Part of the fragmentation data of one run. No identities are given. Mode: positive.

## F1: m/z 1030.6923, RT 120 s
mz <- c(104.107, 184.074, 473.270, 492.340, 510.359, 511.359, 524.376, 532.338, 533.344, 776.026, 776.513, 938.556, 952.585, 1019.717, 1020.719, 1027.381, 1030.694)
intensity <- c(1, 1, 1, 1, 6, 1, 1, 4, 1, 1, 1, 1, 1, 16, 2, 1, 100)

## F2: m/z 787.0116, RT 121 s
mz <- c(104.108, 327.290, 473.266, 532.340, 533.348, 787.016)
intensity <- c(1, 1, 24, 100, 3, 26)

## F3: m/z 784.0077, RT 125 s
mz <- c(104.109, 492.359, 510.375, 529.359, 529.636, 548.294, 548.313, 660.278, 724.207, 724.252, 784.005)
intensity <- c(3, 5, 7, 6, 1, 1, 1, 4, 4, 3, 100)

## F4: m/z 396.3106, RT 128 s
mz <- c(81.072, 95.086, 119.087, 121.103, 129.073, 131.085, 133.100, 135.119, 145.100, 147.115, 157.100, 161.131, 163.150, 171.117, 173.131, 175.148, 177.166, 185.134, 187.148, 189.132, 189.164, 199.149, 201.161, 203.178, 213.160, 215.181, 243.207, 245.230, 269.227, 287.236, 295.190, 310.307, 361.278, 378.336, 379.285, 396.306)
intensity <- c(8, 6, 10, 8, 7, 10, 13, 6, 9, 7, 6, 12, 6, 16, 7, 14, 6, 13, 6, 6, 9, 10, 5, 20, 6, 5, 7, 14, 50, 68, 8, 6, 23, 5, 100, 58)

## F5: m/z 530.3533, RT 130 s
mz <- c(104.109, 162.953, 164.006, 367.289, 389.266, 389.307, 447.227, 471.232, 471.284, 487.247, 495.438, 513.394, 530.360)
intensity <- c(4, 1, 1, 1, 5, 3, 1, 1, 32, 3, 1, 3, 100)

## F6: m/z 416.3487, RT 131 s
mz <- c(59.063, 69.070, 88.114, 95.083, 119.086, 120.090, 133.060, 138.094, 139.108, 175.148, 233.080, 279.226, 283.263, 295.198, 296.198, 297.277, 317.241, 321.279, 335.255, 338.273, 349.297, 356.208, 356.225, 363.281, 367.293, 381.273, 381.316, 381.332, 398.239, 398.264, 398.332, 399.224, 399.250, 399.292, 399.304, 399.332)
intensity <- c(54, 3, 8, 3, 7, 3, 3, 3, 4, 3, 5, 4, 7, 35, 76, 100, 4, 4, 3, 6, 5, 8, 25, 5, 8, 13, 5, 8, 3, 8, 8, 11, 7, 17, 5, 39)

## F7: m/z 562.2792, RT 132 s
mz <- c(161.962, 236.003, 284.293, 284.335, 379.256, 441.208, 459.222, 501.169, 502.262, 503.238, 503.258, 503.279, 524.250)
intensity <- c(4, 1, 3, 2, 2, 90, 3, 6, 100, 2, 2, 1, 1)

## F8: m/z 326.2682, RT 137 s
mz <- c(58.061, 81.068, 85.099, 88.114, 91.053, 93.072, 100.039, 123.118, 135.113, 137.132, 151.140, 155.031, 183.102, 207.094, 229.106, 238.193, 244.193, 264.271, 266.152, 281.164, 282.283, 284.257, 285.168, 285.237, 291.275, 298.307, 308.158, 308.260, 308.296, 308.327, 308.344, 309.161, 309.206, 309.227, 309.258, 309.272)
intensity <- c(13, 4, 4, 9, 4, 4, 3, 5, 8, 5, 2, 12, 3, 4, 9, 3, 3, 8, 2, 2, 7, 7, 50, 24, 12, 14, 3, 100, 3, 52, 7, 2, 5, 15, 3, 24)

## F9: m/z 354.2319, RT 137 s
mz <- c(59.063, 95.086, 97.098, 109.102, 111.116, 133.104, 136.074, 154.092, 163.110, 168.976, 175.151, 252.166, 295.195, 296.184, 301.288, 312.339, 313.202, 319.229, 319.261, 319.308, 337.219, 337.281, 337.333, 354.234)
intensity <- c(3, 3, 2, 2, 3, 5, 1, 3, 3, 2, 2, 5, 100, 3, 1, 3, 1, 3, 7, 8, 2, 3, 1, 43)

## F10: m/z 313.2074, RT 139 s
mz <- c(57.070, 59.061, 65.040, 91.054, 93.072, 95.081, 135.103, 147.120, 149.022, 205.083, 210.930, 212.089, 239.071, 267.289, 268.272, 271.131, 281.245, 281.265, 295.192, 295.297, 295.319, 296.191, 296.271, 313.206)
intensity <- c(2, 1, 2, 67, 2, 3, 2, 2, 100, 33, 1, 2, 10, 2, 2, 2, 4, 2, 41, 4, 1, 2, 3, 10)

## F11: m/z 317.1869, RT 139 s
mz <- c(98.973, 256.964, 256.976, 257.257, 282.260, 299.197, 300.265, 317.185)
intensity <- c(10, 76, 26, 11, 12, 12, 24, 100)

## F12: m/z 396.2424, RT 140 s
mz <- c(58.067, 91.051, 93.070, 121.099, 123.114, 133.110, 135.083, 140.148, 141.147, 157.107, 175.150, 217.158, 269.227, 269.244, 287.235, 294.258, 295.194, 313.201, 333.322, 336.208, 336.228, 355.216, 355.259, 361.310, 379.289)
intensity <- c(1, 1, 2, 1, 2, 1, 1, 2, 1, 1, 3, 1, 3, 1, 8, 1, 100, 6, 2, 3, 4, 16, 2, 3, 18)

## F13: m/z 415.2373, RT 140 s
mz <- c(88.114, 107.087, 119.087, 209.079, 256.964, 295.197, 296.200, 313.202, 355.214, 355.258, 356.346, 357.342, 359.154, 379.237, 398.330)
intensity <- c(3, 2, 5, 3, 2, 100, 5, 3, 28, 4, 2, 6, 2, 1, 1)

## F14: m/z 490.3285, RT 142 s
mz <- c(81.066, 88.113, 239.200, 242.277, 318.323, 336.312, 336.322, 336.342, 361.201, 416.285, 416.302, 472.304, 472.316, 472.326, 473.307, 490.327)
intensity <- c(1, 1, 1, 1, 9, 1, 4, 1, 1, 2, 4, 2, 2, 7, 10, 100)

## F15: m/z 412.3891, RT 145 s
mz <- c(59.062, 88.111, 151.150, 179.101, 233.185, 242.274, 272.170, 285.165, 371.246, 376.319, 376.346, 394.360, 395.271, 395.312, 395.350, 395.375, 395.400)
intensity <- c(58, 26, 9, 20, 6, 23, 18, 12, 43, 100, 14, 15, 73, 7, 22, 37, 15)

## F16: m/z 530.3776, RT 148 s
mz <- c(86.099, 104.106, 149.016, 161.018, 164.008, 321.195, 341.306, 347.316, 367.336, 389.273, 389.301, 427.282, 470.121, 470.146, 471.306, 487.276, 487.303, 495.370, 495.386, 512.376, 513.297, 513.418, 530.383)
intensity <- c(1, 2, 1, 1, 1, 1, 1, 2, 1, 1, 2, 3, 1, 1, 28, 2, 1, 1, 1, 1, 1, 1, 100)

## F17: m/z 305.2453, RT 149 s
mz <- c(69.072, 84.085, 109.099, 113.064, 123.051, 127.110, 135.118, 161.128, 287.223, 287.253, 288.158, 305.242)
intensity <- c(4, 2, 3, 4, 3, 2, 1, 5, 3, 2, 5, 100)

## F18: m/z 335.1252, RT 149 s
mz <- c(91.055, 135.084, 139.076, 149.016, 149.027, 149.061, 163.113, 233.117, 294.205, 300.237, 317.256, 318.240, 335.127)
intensity <- c(1, 5, 1, 3, 3, 1, 1, 1, 2, 1, 2, 1, 100)

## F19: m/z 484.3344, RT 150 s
mz <- c(85.105, 128.064, 198.049, 305.236, 310.313, 312.313, 321.205, 321.229, 322.224, 341.304, 341.323, 342.309, 343.308, 345.802, 364.263, 364.283, 407.344, 417.319, 423.213, 423.267, 424.200, 424.277, 424.313, 431.407, 449.352, 466.321, 475.851, 484.333)
intensity <- c(1, 1, 1, 4, 6, 3, 1, 2, 1, 7, 2, 6, 42, 2, 2, 3, 1, 1, 1, 5, 1, 2, 3, 1, 2, 20, 2, 100)

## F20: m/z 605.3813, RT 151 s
mz <- c(301.140, 321.209, 322.213, 323.218, 327.228, 327.304, 327.329, 544.196, 544.226, 545.180, 545.242, 547.370, 561.233, 605.387)
intensity <- c(52, 2, 7, 4, 94, 1, 2, 3, 1, 1, 1, 4, 1, 100)

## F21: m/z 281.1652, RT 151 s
mz <- c(58.072, 65.041, 93.035, 94.034, 121.028, 122.030, 123.032, 127.084, 149.023, 150.025, 151.027, 205.087, 206.092, 207.091, 281.168)
intensity <- c(1, 1, 1, 1, 3, 4, 2, 2, 53, 81, 100, 3, 9, 21, 20)

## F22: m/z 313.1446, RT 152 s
mz <- c(57.071, 65.040, 91.054, 95.086, 107.049, 111.109, 121.026, 121.037, 123.117, 135.076, 149.022, 161.120, 201.134, 205.084, 209.029, 212.134, 215.138, 239.073, 254.136, 254.287, 267.269, 268.267, 268.283, 281.242, 295.196, 295.251, 295.291, 296.192, 313.147)
intensity <- c(2, 3, 79, 1, 2, 2, 2, 2, 1, 4, 100, 2, 1, 34, 1, 1, 3, 8, 4, 2, 2, 5, 2, 5, 3, 3, 5, 4, 57)

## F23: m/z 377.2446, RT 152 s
mz <- c(99.093, 217.052, 256.963, 261.042, 303.146, 317.014, 321.170, 336.185, 360.166, 377.241)
intensity <- c(1, 2, 9, 3, 1, 2, 1, 12, 1, 100)

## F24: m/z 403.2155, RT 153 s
mz <- c(59.066, 135.080, 151.159, 201.134, 301.133, 321.208, 342.102, 343.196, 361.211, 385.303, 403.212)
intensity <- c(3, 4, 2, 1, 3, 35, 4, 10, 3, 3, 100)

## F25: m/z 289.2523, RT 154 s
mz <- c(55.061, 67.057, 79.059, 107.048, 133.099, 135.079, 149.094, 161.086, 163.111, 177.120, 205.161, 205.177, 219.169, 233.194, 254.229, 272.238, 289.252)
intensity <- c(1, 4, 4, 36, 1, 67, 12, 1, 100, 1, 27, 5, 3, 3, 4, 4, 68)

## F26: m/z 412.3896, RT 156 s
mz <- c(59.063, 59.089, 88.113, 100.114, 102.132, 123.115, 135.085, 149.058, 173.117, 203.132, 255.181, 269.144, 353.273, 354.222, 354.335, 363.284, 371.219, 371.235, 377.220, 377.305, 377.338, 377.362, 394.351, 395.259, 395.345, 395.377, 395.398, 412.391)
intensity <- c(20, 1, 4, 2, 1, 2, 1, 1, 1, 1, 2, 1, 4, 1, 3, 5, 14, 9, 2, 7, 7, 1, 2, 5, 6, 2, 1, 100)

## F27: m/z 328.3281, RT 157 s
mz <- c(55.056, 59.063, 71.089, 72.083, 95.088, 98.990, 121.102, 137.130, 153.070, 163.145, 234.036, 265.140, 270.274, 270.294, 280.300, 292.303, 293.212, 293.292, 310.311, 310.344, 310.362, 311.176, 311.217, 311.292)
intensity <- c(1, 21, 2, 1, 3, 1, 2, 1, 1, 3, 1, 2, 2, 2, 12, 9, 1, 4, 100, 2, 2, 2, 3, 20)

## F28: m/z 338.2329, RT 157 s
mz <- c(59.063, 59.904, 60.062, 60.074, 60.082, 69.067, 83.087, 84.082, 95.086, 109.106, 149.021, 237.102, 237.128, 279.152, 280.099, 296.207, 320.276, 320.293, 321.307)
intensity <- c(100, 3, 10, 3, 11, 2, 2, 2, 2, 5, 11, 2, 5, 11, 2, 7, 4, 6, 6)

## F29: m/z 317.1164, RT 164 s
mz <- c(59.061, 88.115, 103.087, 135.085, 149.051, 149.059, 215.141, 217.157, 219.215, 256.963, 257.047, 257.251, 276.276, 276.291, 299.267, 317.113)
intensity <- c(1, 2, 1, 3, 1, 4, 2, 1, 1, 15, 1, 2, 2, 6, 2, 100)

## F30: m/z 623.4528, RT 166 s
mz <- c(59.067, 85.102, 89.063, 133.085, 177.117, 185.068, 185.080, 221.139, 265.174, 270.303, 328.081, 345.150, 345.277, 345.302, 353.255, 354.271, 354.370, 469.239, 482.360, 482.400, 502.811, 519.193, 525.371, 563.231, 563.250, 563.281, 564.320, 606.435, 614.926, 623.456)
intensity <- c(1, 1, 2, 3, 3, 1, 1, 2, 1, 1, 1, 4, 1, 1, 1, 2, 1, 2, 2, 2, 2, 2, 14, 3, 7, 3, 3, 3, 22, 100)

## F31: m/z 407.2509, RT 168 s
mz <- c(59.062, 87.051, 121.029, 121.096, 123.111, 129.095, 129.107, 147.119, 149.018, 159.075, 177.087, 189.123, 203.198, 231.202, 243.172, 245.191, 307.232, 315.270, 347.165, 347.233, 347.300, 389.316, 389.351)
intensity <- c(21, 7, 10, 5, 10, 11, 5, 3, 9, 6, 9, 3, 3, 14, 7, 15, 8, 37, 22, 100, 80, 9, 37)

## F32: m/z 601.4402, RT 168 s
mz <- c(59.060, 89.056, 301.139, 540.210, 541.207, 541.287, 584.427, 592.916, 592.935, 601.434)
intensity <- c(10, 2, 4, 8, 3, 50, 11, 4, 8, 100)

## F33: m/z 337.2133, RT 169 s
mz <- c(58.895, 59.063, 163.111, 215.153, 279.090, 319.265, 319.301, 337.212)
intensity <- c(2, 100, 1, 1, 6, 1, 1, 66)

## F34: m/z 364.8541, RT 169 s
mz <- c(57.071, 58.068, 59.061, 85.107, 89.061, 140.146, 149.025, 151.097, 226.187, 252.191, 279.154, 308.793, 320.297, 347.316, 347.326, 348.191, 348.312, 364.855)
intensity <- c(1, 10, 1, 1, 6, 13, 3, 11, 4, 7, 2, 4, 4, 15, 9, 4, 11, 100)

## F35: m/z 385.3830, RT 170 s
mz <- c(59.062, 88.111, 148.082, 195.062, 213.161, 283.318, 303.146, 324.327, 367.342, 367.364, 368.224, 368.377)
intensity <- c(8, 3, 2, 2, 2, 1, 5, 100, 3, 1, 6, 4)

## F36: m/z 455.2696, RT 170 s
mz <- c(59.064, 88.114, 301.134, 301.346, 321.210, 324.922, 332.909, 395.110, 395.249, 395.287, 414.266, 420.381, 438.346, 455.270)
intensity <- c(6, 1, 3, 1, 100, 1, 1, 1, 23, 8, 10, 1, 1, 99)

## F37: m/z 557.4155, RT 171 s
mz <- c(59.062, 59.065, 73.031, 88.118, 89.066, 133.090, 177.102, 177.114, 221.136, 243.153, 256.305, 279.098, 279.131, 357.337, 371.240, 372.233, 374.098, 397.237, 497.278, 499.379, 539.323, 540.404, 548.901, 557.419)
intensity <- c(1, 2, 1, 1, 3, 1, 1, 3, 1, 2, 2, 3, 1, 1, 2, 3, 2, 1, 2, 2, 1, 3, 20, 100)

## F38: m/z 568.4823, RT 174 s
mz <- c(167.975, 191.133, 213.217, 256.299, 257.245, 257.293, 301.271, 359.317, 417.352, 447.198, 447.221, 449.226, 449.254, 466.323, 505.276, 508.254, 508.282, 510.293, 510.409, 533.476, 551.443, 568.479)
intensity <- c(2, 1, 2, 100, 1, 2, 3, 2, 2, 2, 1, 4, 7, 1, 3, 2, 6, 18, 1, 1, 9, 77)

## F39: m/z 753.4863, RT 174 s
mz <- c(85.099, 121.067, 131.072, 133.087, 147.076, 165.085, 256.301, 256.308, 257.302, 291.216, 291.233, 317.245, 498.382, 565.257, 608.262, 609.289, 681.896, 685.322, 691.289, 697.385, 741.418, 744.970, 745.457, 745.486, 753.484)
intensity <- c(1, 1, 1, 2, 1, 2, 2, 2, 2, 1, 2, 1, 4, 2, 4, 1, 2, 1, 1, 2, 1, 89, 3, 4, 100)

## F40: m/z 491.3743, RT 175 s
mz <- c(59.063, 71.089, 89.058, 101.109, 133.084, 155.102, 169.092, 177.108, 221.144, 236.139, 256.293, 257.303, 306.118, 306.137, 311.040, 321.210, 362.180, 362.218, 404.352, 408.220, 418.247, 430.271, 430.299, 431.209, 435.238, 447.004, 447.285, 448.283, 455.212, 473.414, 474.262, 474.317, 474.340, 474.395, 482.867, 491.380)
intensity <- c(5, 2, 2, 2, 6, 3, 3, 8, 3, 3, 1, 2, 3, 3, 3, 6, 5, 4, 2, 3, 8, 5, 2, 7, 2, 2, 18, 36, 2, 4, 4, 15, 10, 3, 35, 100)

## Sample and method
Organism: Mus musculus
Sample: strain: C57BL/6; treatment: high-fat diet plus streptozotocin, diet reversed to control; time: 24 weeks of age; material: dorsal root ganglia
Study: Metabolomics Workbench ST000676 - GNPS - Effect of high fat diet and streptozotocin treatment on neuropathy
